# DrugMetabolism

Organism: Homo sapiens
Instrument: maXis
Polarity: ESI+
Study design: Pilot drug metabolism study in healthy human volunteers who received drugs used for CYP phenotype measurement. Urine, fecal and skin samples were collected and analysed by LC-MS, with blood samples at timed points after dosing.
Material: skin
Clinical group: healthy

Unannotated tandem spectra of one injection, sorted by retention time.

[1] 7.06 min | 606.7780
"87.0403","134"; "99.0776","258"; "108.0841","529"; "115.0732","340"; "117.0892","1000"; "118.0913","148"; "137.1045","320"; "157.1200","234"; "166.1196","179"; "175.1309","587"; "195.1474","141"; "215.1592","186"; "233.1768","688"; "234.1790","230"; "247.8266","175"; "287.2106","131"; "289.1577","124"; "291.2181","437"; "295.1506","144"; "319.1872","196"; "365.1385","196"; "366.1351","203"; "367.2655","189"; "425.3158","217"; "483.3555","254"; "603.4777","296"; "604.1058","141"; "604.4838","172"

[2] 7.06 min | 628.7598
"81.0223","65"; "101.0908","133"; "115.0703","124"; "117.0863","107"; "137.1017","75"; "145.1032","60"; "174.0648","74"; "175.1322","296"; "195.1040","65"; "213.1183","210"; "234.1774","81"; "234.7956","67"; "247.8341","77"; "262.1339","70"; "291.1557","119"; "329.1946","88"; "331.2380","61"; "357.7025","65"; "358.1996","100"; "423.1892","61"; "428.2664","61"; "505.3387","63"; "539.2669","112"; "597.3133","81"; "625.0531","96"; "625.5033","287"; "626.5072","149"; "628.7568","1000"

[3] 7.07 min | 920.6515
"101.0923","189"; "117.0874","268"; "157.1215","174"; "175.1314","450"; "186.1218","190"; "215.1443","371"; "233.1748","301"; "244.1659","543"; "272.1783","139"; "273.1844","332"; "302.2098","467"; "302.7079","161"; "331.2310","258"; "360.2498","215"; "389.2719","213"; "505.3354","200"; "619.4056","180"; "621.4189","232"; "679.4542","265"; "680.4656","145"; "737.4993","209"; "795.5400","217"; "853.5877","177"; "911.6294","161"; "916.6190","703"; "917.1219","1000"; "917.6225","526"; "918.1213","183"

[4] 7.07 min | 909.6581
"87.0386","311"; "99.0771","464"; "101.0932","402"; "108.0822","343"; "115.0709","624"; "117.0877","713"; "137.1016","215"; "157.1199","749"; "158.1228","189"; "159.1369","292"; "166.1254","177"; "175.1306","1000"; "195.1491","208"; "200.1200","330"; "204.1541","489"; "233.1737","998"; "234.1761","189"; "244.1686","181"; "262.1974","217"; "262.7042","160"; "291.2185","608"; "291.7204","298"; "320.2374","287"; "349.2628","321"; "349.7639","192"; "367.2635","194"; "483.3623","147"; "707.4664","147"

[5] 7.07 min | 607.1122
"87.0421","120"; "99.0783","175"; "108.0827","470"; "115.0729","323"; "117.0863","1000"; "124.0865","75"; "133.0813","100"; "135.1015","91"; "137.1039","375"; "157.1200","180"; "166.1219","250"; "174.0670","77"; "175.1301","707"; "176.1379","114"; "195.1027","77"; "195.1490","105"; "231.1357","102"; "233.1727","402"; "265.1345","75"; "291.2157","120"; "349.2569","148"; "367.2213","98"; "367.2814","123"; "425.3060","84"; "599.4456","139"; "604.4542","86"; "604.4897","95"; "605.4263","136"

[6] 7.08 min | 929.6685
"101.0908","334"; "117.0862","172"; "157.1189","250"; "186.1226","229"; "215.1420","274"; "233.1758","283"; "244.1685","262"; "264.1790","178"; "273.1807","184"; "389.2542","217"; "447.2887","289"; "505.3421","343"; "563.3887","235"; "621.4013","259"; "679.4540","262"; "680.4714","193"; "737.5074","193"; "737.5646","154"; "795.5253","301"; "853.5880","241"; "911.6326","178"; "912.6265","271"; "920.6476","163"; "921.1512","208"; "925.6005","157"; "926.7054","154"; "928.1566","289"; "929.6747","1000"

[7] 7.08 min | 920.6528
"99.0778","273"; "101.0919","452"; "115.0720","339"; "117.0880","702"; "157.1023","260"; "159.1366","261"; "175.1314","534"; "186.1225","639"; "215.1440","537"; "233.1748","487"; "243.1592","241"; "244.1646","802"; "273.1860","806"; "302.2081","570"; "302.7116","256"; "331.2303","506"; "360.2505","388"; "389.2646","317"; "447.2966","503"; "505.3415","292"; "563.3765","263"; "679.4595","505"; "737.5005","400"; "795.5417","430"; "916.6160","869"; "917.1185","1000"; "917.6239","663"; "918.1240","246"

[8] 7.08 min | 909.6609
"87.0393","205"; "99.0766","329"; "101.0927","373"; "108.0810","342"; "115.0711","330"; "117.0899","549"; "137.1052","310"; "157.1200","426"; "166.1248","205"; "175.1303","1000"; "176.1331","115"; "195.1457","182"; "204.1530","413"; "215.1582","95"; "224.1694","131"; "233.1768","825"; "234.1772","95"; "253.1857","126"; "262.1951","590"; "291.2176","587"; "291.7154","161"; "320.2407","221"; "349.2570","268"; "367.2661","133"; "405.2861","109"; "426.3184","115"; "483.3628","155"; "657.4722","116"

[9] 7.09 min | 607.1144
"81.0620","62"; "87.0401","166"; "99.0752","178"; "100.0777","82"; "108.0821","479"; "115.0724","110"; "117.0882","1000"; "137.1048","308"; "157.1202","82"; "173.1188","81"; "175.1305","689"; "176.1319","71"; "204.1552","135"; "215.1474","58"; "233.1760","416"; "234.1760","71"; "238.1465","71"; "251.1859","71"; "262.2019","94"; "291.2097","122"; "309.2269","117"; "343.1947","69"; "367.2640","64"; "369.1091","59"; "408.3563","58"; "425.3094","81"; "581.0156","59"; "605.5190","77"

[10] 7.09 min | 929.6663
"175.1327","374"; "177.1157","140"; "186.1243","166"; "215.1601","137"; "233.1709","149"; "244.1668","306"; "264.1811","137"; "302.2068","166"; "389.2461","166"; "390.2592","130"; "447.2932","369"; "448.3008","133"; "505.3250","128"; "563.3829","349"; "621.4254","169"; "622.4301","176"; "623.4274","137"; "679.4634","265"; "737.5106","439"; "795.5482","374"; "796.5471","190"; "853.5817","241"; "854.6013","128"; "911.6441","181"; "912.6608","147"; "924.3585","130"; "927.0295","125"; "929.6640","1000"

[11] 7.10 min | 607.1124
"87.0405","321"; "99.0731","191"; "101.0914","118"; "108.0827","755"; "109.0820","52"; "115.0720","201"; "117.0879","814"; "118.0929","158"; "135.0967","50"; "137.1043","440"; "146.1076","58"; "157.1203","171"; "159.1366","54"; "166.1258","363"; "175.1316","1000"; "195.1465","73"; "215.1619","74"; "224.1663","91"; "233.1742","651"; "252.1634","50"; "291.2231","111"; "365.1374","53"; "366.1424","55"; "367.2704","75"; "425.3126","90"; "483.3575","80"; "603.4966","70"; "605.4146","106"

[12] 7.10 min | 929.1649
"99.0756","279"; "101.0918","78"; "117.0874","156"; "157.1019","106"; "175.1290","147"; "186.1226","116"; "215.1451","88"; "233.1711","100"; "244.1667","95"; "302.2073","125"; "313.1933","85"; "387.2375","88"; "389.2613","166"; "445.2765","81"; "447.2956","160"; "505.3400","103"; "561.3552","91"; "563.3738","149"; "621.4135","240"; "622.4225","87"; "679.4574","259"; "680.4698","127"; "737.5015","195"; "738.5008","95"; "795.5382","147"; "853.5841","141"; "927.1813","96"; "929.1599","1000"

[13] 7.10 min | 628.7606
"99.0749","40"; "115.0724","37"; "117.0879","96"; "175.0883","43"; "193.7713","51"; "194.1070","53"; "203.0914","74"; "209.0292","70"; "232.1146","64"; "261.1354","60"; "290.1531","45"; "290.8416","52"; "305.8735","40"; "328.1792","59"; "357.2139","37"; "371.2418","46"; "380.2358","43"; "386.2239","58"; "389.2570","46"; "425.1793","39"; "447.3060","41"; "505.3284","56"; "563.3794","39"; "597.3038","37"; "621.4257","39"; "625.5027","90"; "626.5049","103"; "628.7590","1000"

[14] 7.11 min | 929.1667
"99.0771","63"; "117.0865","58"; "157.0962","75"; "157.1235","56"; "175.1288","62"; "186.1212","83"; "215.1434","43"; "233.1768","45"; "244.1651","67"; "264.1813","42"; "273.1902","89"; "360.2507","47"; "389.2712","69"; "447.2915","62"; "505.3403","50"; "563.3767","165"; "621.4249","79"; "679.4642","117"; "680.4634","42"; "737.5004","115"; "738.5073","41"; "795.5388","65"; "796.5513","61"; "853.5769","87"; "920.6493","53"; "926.6894","53"; "927.1624","76"; "929.1671","1000"

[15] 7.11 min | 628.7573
"87.0404","44"; "117.0913","135"; "155.0752","64"; "155.8134","50"; "175.1326","57"; "193.7717","88"; "213.1212","57"; "214.1204","74"; "232.1124","76"; "290.1570","44"; "299.1592","47"; "325.2173","45"; "328.1817","50"; "329.1796","44"; "351.2290","44"; "357.2084","57"; "386.2224","103"; "389.2611","95"; "416.2448","53"; "423.1862","55"; "465.2883","53"; "505.3463","59"; "541.2637","50"; "563.3788","64"; "621.4198","88"; "625.5012","101"; "626.5104","109"; "628.7604","1000"

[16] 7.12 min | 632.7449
"99.0778","115"; "101.0936","42"; "166.1213","48"; "186.1247","76"; "203.0937","45"; "232.1182","43"; "261.1398","87"; "320.1716","41"; "320.6746","66"; "363.1363","47"; "365.1328","37"; "365.1511","43"; "367.2188","38"; "385.1622","39"; "387.2352","52"; "447.2913","67"; "483.2266","49"; "563.3806","44"; "564.3811","44"; "619.3988","63"; "621.4238","75"; "628.7839","42"; "629.0917","1000"; "629.4286","633"; "629.7640","326"; "630.0936","150"; "630.4329","68"; "632.7441","344"

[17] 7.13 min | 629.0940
"99.0761","71"; "117.0869","132"; "155.0736","41"; "175.0881","65"; "175.1290","136"; "186.1230","56"; "194.1044","47"; "203.0928","50"; "213.1187","59"; "232.1119","52"; "233.1328","33"; "233.1725","54"; "234.1799","33"; "247.8275","51"; "267.1788","63"; "290.1572","109"; "291.1511","51"; "299.1587","35"; "319.1789","53"; "328.1888","38"; "386.2221","38"; "447.3000","59"; "502.8036","33"; "503.3056","41"; "505.3384","37"; "563.3777","67"; "625.5073","83"; "629.0943","1000"

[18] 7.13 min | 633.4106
"99.0774","183"; "101.0947","170"; "117.0876","242"; "157.1059","166"; "175.1267","211"; "213.1221","336"; "232.1137","201"; "251.0275","190"; "279.1598","197"; "290.1545","336"; "291.2171","156"; "307.1071","211"; "357.1996","149"; "365.1386","239"; "367.2741","145"; "414.2496","201"; "424.1864","197"; "505.3347","446"; "539.2932","156"; "542.2678","145"; "563.3823","173"; "564.3885","173"; "599.3082","177"; "622.4153","249"; "629.7623","941"; "630.0955","256"; "631.4805","221"; "633.4141","1000"

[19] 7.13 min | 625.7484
"193.7724","15"; "213.1206","10"; "213.7844","12"; "233.1736","17"; "245.9340","15"; "247.9327","18"; "274.9364","13"; "287.9446","17"; "309.9495","10"; "319.1778","13"; "328.1830","13"; "331.9516","15"; "357.1992","13"; "386.2249","12"; "393.9719","25"; "413.9749","11"; "415.9732","12"; "455.9872","19"; "475.9919","21"; "477.9885","34"; "540.0016","64"; "541.0109","18"; "558.0172","20"; "559.0136","11"; "622.0287","1000"; "623.0323","801"; "623.5182","36"; "624.0308","108"

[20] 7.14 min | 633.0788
"87.0410","92"; "99.0784","122"; "117.0879","131"; "157.1214","69"; "174.0699","89"; "175.0933","97"; "186.1228","91"; "203.0900","83"; "215.1446","165"; "261.1325","75"; "290.1539","129"; "307.0898","81"; "319.1765","76"; "319.6774","88"; "348.1977","72"; "389.2491","72"; "447.2899","94"; "505.3362","118"; "563.3853","64"; "597.3129","81"; "622.4247","76"; "629.0939","132"; "629.4313","1000"; "629.7609","476"; "630.0952","168"; "630.4324","132"; "631.4939","72"; "633.0753","800"

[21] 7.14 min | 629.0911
"117.0885","78"; "137.1024","46"; "175.0858","45"; "175.1309","64"; "186.1232","51"; "193.7720","92"; "195.1126","61"; "203.0945","49"; "213.1236","110"; "213.7831","54"; "232.1121","76"; "233.1116","37"; "233.1769","70"; "247.0451","44"; "247.8297","54"; "249.0639","51"; "261.1325","70"; "271.8266","38"; "309.2110","37"; "328.1853","57"; "329.6880","46"; "357.2038","38"; "358.1979","71"; "365.1512","37"; "447.2909","40"; "563.3791","88"; "621.4310","57"; "629.0930","1000"

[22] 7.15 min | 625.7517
"137.1048","16"; "203.0893","12"; "213.7830","11"; "233.1138","13"; "243.9368","13"; "245.9362","30"; "247.9356","18"; "261.1347","16"; "269.9358","15"; "289.9466","27"; "290.9318","17"; "311.9488","12"; "331.9526","25"; "351.9607","20"; "357.2015","22"; "393.9688","23"; "413.9777","25"; "415.9698","16"; "455.9838","20"; "475.9952","30"; "477.9864","20"; "540.0051","69"; "541.0048","47"; "558.0149","25"; "622.0290","1000"; "623.0328","778"; "623.5215","41"; "624.0350","123"

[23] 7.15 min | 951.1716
"101.0915","260"; "115.0702","360"; "117.0889","656"; "175.1330","698"; "186.1255","581"; "215.1421","277"; "233.1768","556"; "244.1654","505"; "273.1855","1000"; "302.2097","670"; "302.7089","257"; "331.2311","385"; "360.2538","291"; "369.2578","254"; "389.2681","313"; "418.2911","357"; "447.3000","296"; "476.3319","293"; "505.3396","357"; "534.8691","271"; "563.3770","676"; "621.4176","478"; "679.4682","425"; "737.5014","388"; "795.5444","441"; "796.5505","262"; "920.6547","441"; "921.1485","254"

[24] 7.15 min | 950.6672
"101.0924","600"; "117.0855","357"; "157.1218","763"; "159.1355","394"; "175.1311","588"; "177.1187","340"; "186.1216","1000"; "215.1455","711"; "233.1759","586"; "244.1677","920"; "273.1878","771"; "302.2078","726"; "331.2279","320"; "331.7319","374"; "360.2474","583"; "389.2618","400"; "418.2887","500"; "418.7967","300"; "447.3013","763"; "505.3623","417"; "563.3834","517"; "621.4161","583"; "679.4625","489"; "737.4976","606"; "795.5392","329"; "920.6559","423"; "921.1498","603"; "921.6505","494"

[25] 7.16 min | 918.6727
"99.0776","385"; "101.0924","516"; "115.0722","434"; "117.0882","594"; "157.1017","220"; "175.1315","821"; "186.1239","715"; "206.1400","280"; "215.1449","518"; "233.1753","518"; "244.1656","806"; "273.1883","1000"; "302.2073","775"; "302.7076","279"; "331.2242","606"; "389.2640","378"; "447.2960","511"; "505.3359","361"; "563.3749","369"; "621.4185","507"; "679.4609","519"; "680.4659","233"; "737.5012","466"; "738.4994","223"; "795.5473","431"; "796.5490","416"; "853.5838","412"; "911.6298","285"

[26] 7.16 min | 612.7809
"83.0805","110"; "99.0792","187"; "101.0920","250"; "108.0825","1000"; "115.0730","203"; "117.0866","745"; "137.1060","645"; "157.0958","185"; "157.1190","178"; "166.1233","383"; "175.1322","432"; "176.1313","143"; "177.1209","131"; "186.1207","554"; "195.1479","302"; "195.8046","269"; "206.1404","115"; "233.1749","437"; "271.1480","112"; "273.1890","192"; "313.2006","117"; "371.2354","138"; "389.2552","180"; "425.3092","138"; "447.2903","533"; "505.3243","224"; "506.3437","154"; "563.3845","243"

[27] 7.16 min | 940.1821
"87.0372","253"; "101.0890","294"; "115.0724","223"; "117.0883","379"; "137.1043","541"; "157.1214","203"; "159.1370","264"; "173.1177","190"; "175.1300","701"; "233.1729","591"; "251.0608","140"; "261.1312","311"; "262.2018","143"; "291.2141","412"; "320.2384","420"; "320.7386","148"; "348.1981","203"; "358.2690","159"; "365.1305","148"; "387.2912","165"; "407.2928","170"; "539.2747","151"; "599.4272","192"; "655.3586","201"; "773.4207","159"; "937.6152","657"; "938.1185","830"; "938.6236","1000"

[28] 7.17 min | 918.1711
"99.0766","426"; "101.0917","319"; "117.0868","752"; "157.1030","372"; "157.1200","600"; "175.1318","779"; "186.1226","929"; "215.1460","637"; "233.1763","612"; "244.1665","747"; "273.1858","787"; "291.2151","313"; "302.2094","580"; "331.2184","375"; "360.2532","500"; "389.2538","619"; "447.2931","1000"; "505.3371","685"; "563.3800","621"; "621.4177","799"; "622.4281","282"; "679.4594","896"; "680.4660","331"; "737.4999","680"; "795.5423","590"; "796.5495","315"; "853.5881","573"; "911.6313","320"

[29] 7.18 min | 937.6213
"101.0928","64"; "108.0835","49"; "115.0693","33"; "117.0873","133"; "137.1064","40"; "157.1196","101"; "174.0682","50"; "175.1321","101"; "195.1513","45"; "204.1527","68"; "217.1813","34"; "233.1766","144"; "234.1812","45"; "262.1989","64"; "290.1563","41"; "291.1542","35"; "291.2189","78"; "291.7197","53"; "292.2257","36"; "320.2349","37"; "349.2519","38"; "407.3150","48"; "932.6561","80"; "933.1484","1000"; "933.6502","565"; "934.1586","220"; "934.6544","149"; "937.6210","159"

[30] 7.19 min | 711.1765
"99.0776","126"; "101.0946","170"; "108.0832","161"; "115.0710","178"; "117.0878","422"; "117.1083","89"; "137.1047","203"; "157.1206","190"; "166.1228","153"; "175.1310","315"; "186.1207","238"; "195.1462","97"; "195.8034","147"; "206.1418","176"; "215.1447","99"; "291.2181","106"; "302.2044","87"; "365.1352","1000"; "366.1413","371"; "367.1453","128"; "389.2531","120"; "427.8070","89"; "447.2883","186"; "621.4189","95"; "679.4743","141"; "707.5012","159"; "708.5854","209"; "709.5622","186"

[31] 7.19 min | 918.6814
"99.0770","625"; "101.0932","340"; "117.0875","698"; "157.1044","286"; "157.1198","385"; "175.1318","905"; "186.1227","902"; "215.1451","1000"; "233.1748","863"; "244.1655","575"; "273.1880","680"; "302.2083","759"; "331.2278","527"; "360.2513","479"; "389.2553","658"; "447.2980","745"; "505.3407","717"; "506.3381","271"; "563.3852","574"; "621.4172","855"; "679.4615","910"; "737.5043","936"; "738.5066","409"; "795.5477","666"; "796.5505","365"; "853.5865","503"; "854.5886","305"; "911.6229","330"

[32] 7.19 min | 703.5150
"99.0805","142"; "101.0935","97"; "108.0813","190"; "115.0738","180"; "116.0751","77"; "117.0892","376"; "131.0678","117"; "157.1184","105"; "166.0872","61"; "166.1262","97"; "175.1325","332"; "177.1105","69"; "204.1551","69"; "215.1502","91"; "233.1768","241"; "234.1791","103"; "235.1752","61"; "262.1943","128"; "289.1983","121"; "365.1353","1000"; "366.1375","111"; "456.3225","61"; "467.3203","93"; "468.3417","85"; "657.4954","69"; "669.7872","69"; "677.6760","69"; "701.5795","69"

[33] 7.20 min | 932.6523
"87.0415","22"; "99.0768","16"; "117.0890","17"; "157.1193","19"; "175.1322","25"; "186.1246","30"; "215.1439","21"; "244.1657","15"; "389.2577","19"; "447.2898","14"; "505.3351","19"; "563.3802","20"; "621.4180","37"; "622.4264","15"; "679.4575","47"; "680.4655","14"; "737.4941","31"; "795.5448","19"; "796.5508","14"; "853.5840","25"; "854.5816","22"; "912.6273","16"; "921.1512","15"; "929.1652","120"; "929.6710","115"; "930.1690","76"; "930.6724","34"; "932.6467","1000"

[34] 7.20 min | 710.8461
"87.0409","94"; "99.0774","239"; "108.0812","191"; "115.0734","81"; "117.0872","327"; "121.0979","72"; "137.1060","196"; "157.1201","74"; "166.1250","232"; "175.1337","179"; "186.1218","166"; "195.1510","135"; "215.1519","104"; "224.1687","140"; "233.1707","127"; "235.1641","84"; "264.1793","82"; "291.2119","81"; "365.1357","1000"; "366.1382","492"; "447.2902","107"; "505.3481","84"; "561.3707","77"; "563.3757","89"; "707.5087","77"; "707.5364","87"; "707.5760","100"; "708.5875","72"

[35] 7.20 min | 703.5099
"87.0398","82"; "100.0738","77"; "108.0813","145"; "109.1027","60"; "115.0680","139"; "117.0891","425"; "137.1025","88"; "157.1188","144"; "166.1299","98"; "175.1310","358"; "176.1406","51"; "224.1703","51"; "231.1507","59"; "233.1775","258"; "266.9985","64"; "291.1524","52"; "291.2130","87"; "292.1675","57"; "338.1079","54"; "365.1348","1000"; "366.1462","69"; "372.0738","51"; "407.3004","57"; "483.3571","60"; "484.9404","54"; "600.4542","56"; "650.4111","57"; "701.5023","69"

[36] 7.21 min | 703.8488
"87.0396","181"; "101.0893","70"; "108.0865","101"; "115.0697","103"; "117.0884","480"; "133.0439","54"; "137.1060","217"; "157.0123","49"; "159.1361","77"; "166.1416","57"; "175.1317","534"; "204.1754","50"; "262.1971","50"; "291.2165","115"; "345.2281","61"; "349.2552","111"; "365.0847","71"; "365.1364","1000"; "366.1411","219"; "367.1390","59"; "407.3030","61"; "447.9110","56"; "449.2938","54"; "531.2372","54"; "541.3837","85"; "551.5059","50"; "646.3706","61"; "697.5005","50"

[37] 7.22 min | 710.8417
"108.0826","129"; "115.0679","61"; "117.0886","126"; "137.1050","127"; "166.1251","135"; "175.1322","244"; "177.1122","58"; "186.1266","141"; "195.1459","49"; "195.8018","58"; "206.1375","99"; "215.1457","157"; "224.1643","121"; "233.1722","230"; "234.1769","83"; "235.1661","75"; "253.8485","56"; "365.1350","1000"; "366.1432","256"; "367.1408","108"; "389.2489","53"; "447.2952","131"; "505.3385","106"; "621.4199","66"; "679.4540","61"; "707.4763","90"; "708.5081","96"; "708.5903","53"

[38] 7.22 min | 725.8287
"87.0394","93"; "99.0750","82"; "101.0915","72"; "108.0826","105"; "115.0639","62"; "175.1322","89"; "195.1476","113"; "213.1177","69"; "233.1838","91"; "251.8133","62"; "291.2139","91"; "299.1659","58"; "311.7177","67"; "365.1397","62"; "415.2473","72"; "495.2702","72"; "496.2715","63"; "505.3267","82"; "551.3092","108"; "607.3907","127"; "608.4003","65"; "640.3610","65"; "663.4544","480"; "664.4531","173"; "686.4397","58"; "722.4818","65"; "724.1826","76"; "725.8318","1000"

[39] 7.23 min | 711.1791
"99.0745","110"; "108.0819","267"; "117.0863","209"; "137.1036","148"; "156.9793","73"; "157.1188","93"; "166.1291","90"; "175.1330","136"; "195.1494","71"; "215.1388","107"; "233.1732","187"; "253.8508","133"; "273.1804","103"; "281.1302","67"; "311.7252","82"; "337.1113","67"; "365.1380","1000"; "366.0808","65"; "366.1427","421"; "447.2988","73"; "505.3386","196"; "563.3753","71"; "564.3784","157"; "668.0283","108"; "679.4696","95"; "707.4930","142"; "708.4913","69"; "709.4271","65"

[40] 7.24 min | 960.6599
"157.0983","48"; "159.1377","40"; "175.1304","83"; "177.1183","60"; "185.1180","109"; "214.1376","39"; "222.1327","43"; "233.1771","52"; "244.1618","39"; "273.1869","70"; "331.2334","96"; "360.2433","40"; "389.2722","56"; "403.2580","41"; "445.2795","55"; "499.3299","51"; "561.3570","57"; "621.4097","52"; "737.5058","56"; "738.5039","44"; "795.5225","41"; "831.1602","41"; "957.2001","71"; "957.6865","138"; "958.1786","173"; "958.3292","45"; "958.6919","165"; "960.6645","1000"

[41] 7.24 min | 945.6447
"99.0758","98"; "101.0924","151"; "157.1228","86"; "175.1319","247"; "214.1381","137"; "233.1851","114"; "243.1545","209"; "244.1639","112"; "270.7088","126"; "272.1912","102"; "331.2328","126"; "360.2541","126"; "389.2374","165"; "389.2726","143"; "447.2935","90"; "503.3185","92"; "505.3313","153"; "563.3783","126"; "619.4044","137"; "621.4086","165"; "679.4507","116"; "680.4525","104"; "737.5061","155"; "795.5462","151"; "909.6145","125"; "911.6193","96"; "943.6907","102"; "945.6371","1000"

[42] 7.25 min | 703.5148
"99.0775","153"; "115.0707","133"; "117.0868","503"; "118.0938","105"; "123.1127","80"; "137.1041","205"; "146.1074","72"; "157.1262","93"; "159.1367","103"; "166.1229","76"; "175.1291","584"; "180.9885","66"; "195.1547","145"; "233.1778","167"; "262.1941","117"; "289.2014","191"; "317.1917","72"; "349.2504","72"; "365.1340","1000"; "366.1395","215"; "374.2138","66"; "407.3036","70"; "420.2388","66"; "425.3090","78"; "517.0078","72"; "562.1499","109"; "581.4325","66"; "685.4069","64"

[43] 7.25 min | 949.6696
"81.0254","140"; "99.0739","103"; "102.0966","119"; "115.0703","138"; "117.0862","152"; "175.1308","335"; "197.1122","108"; "215.1429","420"; "233.1736","255"; "244.1627","392"; "273.1834","232"; "291.2131","145"; "293.2102","149"; "389.2600","168"; "563.3883","136"; "621.4251","254"; "677.4325","108"; "679.4745","184"; "793.5240","117"; "795.5297","177"; "796.5615","140"; "911.6150","133"; "920.6348","117"; "945.6334","738"; "946.1416","1000"; "946.6388","495"; "947.1555","215"; "947.6715","106"

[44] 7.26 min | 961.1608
"115.0709","32"; "117.0856","35"; "149.0491","25"; "157.1188","26"; "186.1218","32"; "224.1729","23"; "233.1870","32"; "273.1795","28"; "368.7188","24"; "391.2776","23"; "447.2979","52"; "504.3175","23"; "621.4139","26"; "679.4651","59"; "804.5160","25"; "853.5676","38"; "900.2051","25"; "911.6342","29"; "916.0645","25"; "949.5703","25"; "957.1978","84"; "957.6777","85"; "958.1786","147"; "958.6340","44"; "958.6893","150"; "959.1843","199"; "959.6521","568"; "961.1663","1000"

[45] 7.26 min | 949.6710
"99.0754","228"; "101.0916","167"; "117.0871","295"; "157.0978","154"; "157.1198","127"; "186.1242","324"; "206.1394","138"; "215.1369","130"; "233.1749","210"; "244.1671","145"; "264.1855","140"; "272.1803","154"; "273.1854","232"; "302.2065","237"; "331.2354","138"; "387.2379","123"; "447.2935","138"; "476.8369","121"; "505.3456","212"; "506.3358","150"; "561.3576","130"; "737.5026","147"; "795.5443","167"; "853.5861","154"; "945.6450","989"; "946.1404","1000"; "946.6351","628"; "947.1462","453"

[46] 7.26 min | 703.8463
"87.0368","74"; "99.0759","163"; "108.0828","194"; "115.0737","208"; "117.0873","292"; "137.1042","163"; "157.1198","168"; "175.1329","249"; "204.1537","55"; "215.0204","52"; "215.1476","57"; "224.1691","175"; "231.1614","61"; "233.1761","228"; "235.1598","54"; "238.9906","50"; "262.1992","88"; "289.0966","52"; "291.2188","67"; "337.0943","62"; "365.1386","1000"; "366.1435","163"; "407.3080","50"; "409.3529","50"; "541.4088","62"; "565.4974","57"; "587.3035","67"; "643.3713","59"

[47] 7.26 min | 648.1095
"108.0822","16"; "133.0998","17"; "146.0388","16"; "155.0759","17"; "156.0762","18"; "166.1235","24"; "195.0895","20"; "197.0267","23"; "203.1014","17"; "206.1410","15"; "213.1236","22"; "253.1984","16"; "268.1481","18"; "286.8599","16"; "295.1563","20"; "297.0646","16"; "306.2170","20"; "337.0118","16"; "337.0438","25"; "337.1045","1000"; "338.1068","151"; "438.2888","18"; "444.7723","21"; "503.3221","20"; "539.2405","16"; "540.2773","24"; "628.4244","16"; "648.1050","190"

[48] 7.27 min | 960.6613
"101.0957","25"; "157.1171","30"; "159.1237","20"; "244.1700","38"; "264.1740","23"; "273.1708","22"; "313.7089","19"; "323.0922","21"; "371.2441","21"; "389.2668","28"; "419.2964","23"; "428.3565","22"; "445.2766","24"; "465.3312","19"; "506.3369","22"; "621.4250","22"; "735.4918","21"; "854.5909","19"; "911.6128","19"; "952.3885","21"; "957.1222","19"; "957.1871","33"; "957.6786","56"; "958.1846","119"; "958.2312","54"; "958.6966","146"; "958.9247","21"; "960.6631","1000"

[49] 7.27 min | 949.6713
"101.0906","227"; "117.0730","110"; "117.0872","112"; "175.1302","280"; "186.1246","247"; "215.1466","112"; "233.1743","132"; "244.1639","306"; "272.1789","136"; "273.1917","253"; "302.2098","309"; "360.2550","126"; "389.2616","122"; "418.7977","115"; "447.2972","136"; "503.3128","208"; "505.3354","224"; "563.3873","138"; "592.9193","116"; "621.4214","198"; "677.4378","149"; "679.4523","182"; "680.4700","158"; "795.5324","141"; "945.6385","772"; "946.1498","1000"; "946.6522","458"; "947.1617","170"

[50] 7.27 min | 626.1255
"99.0745","19"; "108.0813","16"; "117.0884","23"; "137.1055","23"; "175.1330","48"; "233.1749","30"; "476.9947","10"; "478.9861","15"; "540.0127","16"; "541.0078","36"; "559.0226","12"; "622.0272","141"; "623.0315","1000"; "624.0331","186"

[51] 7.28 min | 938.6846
"87.0407","333"; "99.0788","252"; "101.0914","320"; "108.0806","245"; "117.0880","1000"; "137.1033","231"; "157.1212","503"; "159.1340","228"; "166.1312","551"; "175.1319","891"; "176.1355","405"; "186.1242","252"; "200.1216","184"; "215.1599","241"; "224.1710","187"; "233.1758","758"; "258.1673","187"; "262.1980","466"; "291.2198","578"; "302.2071","177"; "349.2536","184"; "378.7810","173"; "405.2951","180"; "445.3337","170"; "483.3553","201"; "533.3257","187"; "599.4324","228"; "657.4903","184"
